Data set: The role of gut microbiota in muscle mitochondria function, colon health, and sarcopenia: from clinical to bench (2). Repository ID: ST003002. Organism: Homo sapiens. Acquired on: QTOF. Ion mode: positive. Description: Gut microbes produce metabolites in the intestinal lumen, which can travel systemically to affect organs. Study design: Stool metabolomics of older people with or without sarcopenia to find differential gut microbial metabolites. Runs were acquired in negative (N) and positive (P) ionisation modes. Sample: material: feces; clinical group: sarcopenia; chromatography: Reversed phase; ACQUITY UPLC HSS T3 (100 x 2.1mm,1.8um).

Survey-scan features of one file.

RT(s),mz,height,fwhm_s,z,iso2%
68,375.183,4.5e2,3,-,-
68,329.172,4.4e2,3,-,-
68,238.154,4.4e2,3,-,-
68,95.049,4.0e2,3,-,-
68,198.113,3.7e2,4,-,-
68,216.134,3.5e2,2,-,-
68,359.240,3.5e2,6,-,-
68,291.154,3.5e2,2,-,-
68,282.182,3.4e2,2,-,-
68,333.174,3.2e2,3,-,-
68,300.159,3.0e2,2,-,-
68,289.140,1.3e3,3,-,-
68,126.067,1.1e3,4,-,-
68,265.113,9.7e2,3,-,-
68,158.118,9.6e2,3,-,-
68,122.072,9.2e2,3,-,-
68,288.194,9.2e2,4,-,-
68,217.119,9.0e2,3,-,-
68,246.182,8.6e2,5,-,-
68,375.226,7.8e2,8,-,-
68,184.107,6.4e2,6,-,-
68,181.072,6.4e2,2,-,-
68,292.150,5.6e2,3,-,-
68,119.050,5.5e2,2,-,-
68,197.096,5.4e2,2,-,-
68,228.132,4.7e2,6,-,-
68,304.151,4.4e2,3,-,-
68,109.076,4.3e2,5,-,-
68,330.157,4.3e2,2,-,-
68,308.161,4.2e2,3,-,-
68,260.159,4.2e2,3,-,-
68,253.155,3.9e2,7,-,-
68,283.128,3.9e2,2,-,-
68,327.158,3.8e2,3,-,-
68,309.146,3.5e2,2,-,-
68,193.133,3.5e2,2,-,-
68,348.176,3.2e2,3,-,-
68,283.165,2.9e2,4,-,-
68,329.084,2.9e2,3,-,-
68,340.191,2.9e2,2,-,-
68,211.143,2.8e2,3,-,-
69,113.034,1.1e3,2,-,-
69,258.108,8.3e2,4,-,-
69,130.050,7.4e2,3,-,-
69,237.124,6.8e2,12,-,-
69,147.113,6.7e2,14,-,-
69,345.223,6.4e2,4,-,-
69,260.197,5.9e2,4,-,-
69,240.092,5.4e2,3,-,-
69,144.102,5.2e2,12,-,-
69,276.154,4.8e2,8,-,-
69,417.244,4.5e2,2,-,-
69,324.191,4.4e2,3,-,-
69,218.114,1.1e3,3,-,-
69,229.119,9.3e2,7,-,-
69,237.086,9.0e2,2,-,-
69,202.118,7.2e2,8,-,-
69,140.081,5.1e2,7,-,-
69,120.080,3.9e2,7,-,-
69,217.155,3.0e2,3,-,-
70,192.962,1.4e3,19,-,-
70,315.177,1.3e3,3,-,-
70,84.045,1.0e3,13,-,-
70,148.061,8.1e2,10,-,-
70,200.128,5.0e2,3,-,-
70,311.160,3.5e2,4,-,-
70,167.056,9.2e2,5,-,-
70,77.039,7.6e2,3,-,-
70,97.065,6.5e2,4,-,-
71,150.092,1.3e3,12,-,-
71,259.049,1.3e3,3,-,-
71,274.013,9.2e2,3,-,-
71,143.070,8.2e2,3,-,-
71,181.017,4.5e2,3,-,-
71,198.160,3.6e2,5,-,-
71,74.061,9.4e2,5,-,-
71,181.132,8.4e2,7,-,-
71,330.122,7.3e2,3,-,-
71,199.027,3.5e2,2,-,-
72,301.147,9.3e2,8,-,-
72,305.055,7.8e2,4,-,-
72,444.281,6.4e2,5,-,-
72,246.042,5.3e2,2,-,-
72,308.084,5.0e2,5,-,-
72,233.044,4.1e2,2,-,-
72,248.063,3.9e2,5,-,-
72,81.034,2.8e2,6,-,-
72,266.186,7.0e2,10,-,-
72,176.066,4.6e2,5,-,-
72,214.093,4.2e2,2,-,-
72,151.123,3.0e2,5,-,-
72,180.066,2.4e2,3,-,-
73,287.160,4.3e2,6,-,-
73,226.155,9.9e2,4,-,-
73,292.101,6.4e2,3,-,-
73,140.071,5.7e2,9,-,-
73,175.119,3.8e2,10,-,-
73,308.169,3.3e2,5,-,-
74,223.108,1.1e3,7,-,-
74,394.197,1.0e3,5,-,-
74,107.073,8.8e2,8,-,-
74,259.129,5.9e2,12,-,-
74,128.070,3.7e2,9,-,-
74,299.161,3.6e2,7,-,-
74,234.112,4.4e2,5,-,-
74,417.245,4.1e2,3,-,-
74,283.058,3.6e2,2,-,-
74,113.994,3.5e2,2,-,-
74,228.125,3.0e2,5,-,-
75,239.021,8.0e2,5,-,-
75,133.032,6.9e2,4,-,-
75,206.103,5.2e2,3,-,-
75,346.197,5.1e2,3,-,-
75,202.033,4.7e2,2,-,-
75,228.086,4.5e2,4,-,-
75,124.051,4.4e2,4,-,-
75,170.092,4.3e2,4,-,-
75,192.102,4.2e2,25,-,-
75,198.131,3.6e2,4,-,-
75,279.134,2.6e2,3,-,-
75,156.980,1.0e3,6,-,-
75,235.991,9.2e2,3,-,-
75,174.123,8.0e2,11,-,-
75,149.046,6.7e2,4,-,-
75,318.165,5.5e2,7,-,-
75,195.118,5.3e2,6,-,-
75,172.134,4.7e2,13,-,-
75,221.026,3.9e2,3,-,-
75,240.137,3.6e2,2,-,-
76,234.135,1.3e3,10,-,-
76,238.083,8.1e2,4,-,-
76,206.117,3.7e2,5,-,-
76,224.128,1.4e3,9,-,-
76,264.145,1.2e3,5,-,-
76,163.122,5.2e2,8,-,-
76,382.150,5.1e2,4,-,-
76,96.044,5.0e2,13,-,-
76,251.074,4.6e2,2,-,-
76,295.165,4.0e2,4,-,-
76,192.017,3.9e2,3,-,-
76,266.138,2.6e2,4,-,-
77,201.102,1.0e3,5,-,-
77,185.997,9.5e2,4,-,-
77,270.135,3.7e2,8,-,-
77,256.166,3.6e2,4,-,-
77,253.154,3.6e2,5,-,-
77,73.066,3.5e2,2,-,-
77,155.081,3.4e2,7,-,-
77,102.092,2.8e2,3,-,-
77,269.088,1.1e3,4,-,-
77,255.170,7.0e2,5,-,-
77,173.066,6.7e2,3,-,-
77,267.058,4.5e2,3,-,-
77,339.155,4.5e2,7,-,-
77,204.008,4.4e2,3,-,-
77,302.208,4.1e2,4,-,-
77,177.993,3.7e2,17,-,-
77,238.107,3.6e2,7,-,-
77,82.015,3.1e2,2,-,-
78,269.113,5.6e2,7,-,-
78,111.055,4.8e2,5,-,-
78,98.962,3.9e2,4,-,-
78,231.083,3.9e2,5,-,-
78,313.176,3.8e2,3,-,-
78,159.029,3.7e2,3,-,-
78,211.143,3.0e2,5,-,-
78,218.139,7.6e2,6,-,-
78,217.118,4.9e2,6,-,-
78,174.091,4.4e2,4,-,-
78,110.035,3.9e2,2,-,-
78,153.039,3.6e2,3,-,-
78,322.054,3.5e2,3,-,-
78,176.129,3.5e2,2,-,-
78,296.160,2.8e2,6,-,-
79,242.113,1.1e3,9,-,-
79,306.081,6.3e2,3,-,-
79,257.150,6.0e2,10,-,-
79,167.081,6.0e2,5,-,-
79,109.076,4.4e2,5,-,-
79,292.141,4.3e2,11,-,-
79,211.109,4.0e2,11,-,-
79,252.123,3.1e2,8,-,-
79,208.133,9.8e2,8,-,-
79,125.071,7.9e2,6,-,-
79,241.119,6.4e2,7,-,-
79,276.123,4.4e2,8,-,-
79,178.985,4.2e2,9,-,-
79,243.134,3.5e2,5,-,-
79,240.170,3.1e2,4,-,-
79,254.102,3.1e2,9,-,-
80,198.087,1.3e3,5,-,-
80,127.087,4.4e2,6,-,-
80,285.146,3.9e2,13,-,-
80,239.103,3.5e2,11,-,-
80,189.123,7.7e2,4,-,-
80,182.117,5.9e2,11,-,-
80,167.056,3.1e2,3,-,-
80,283.131,2.8e2,6,-,-
81,237.087,6.9e2,7,-,-
81,212.096,5.7e2,5,-,-
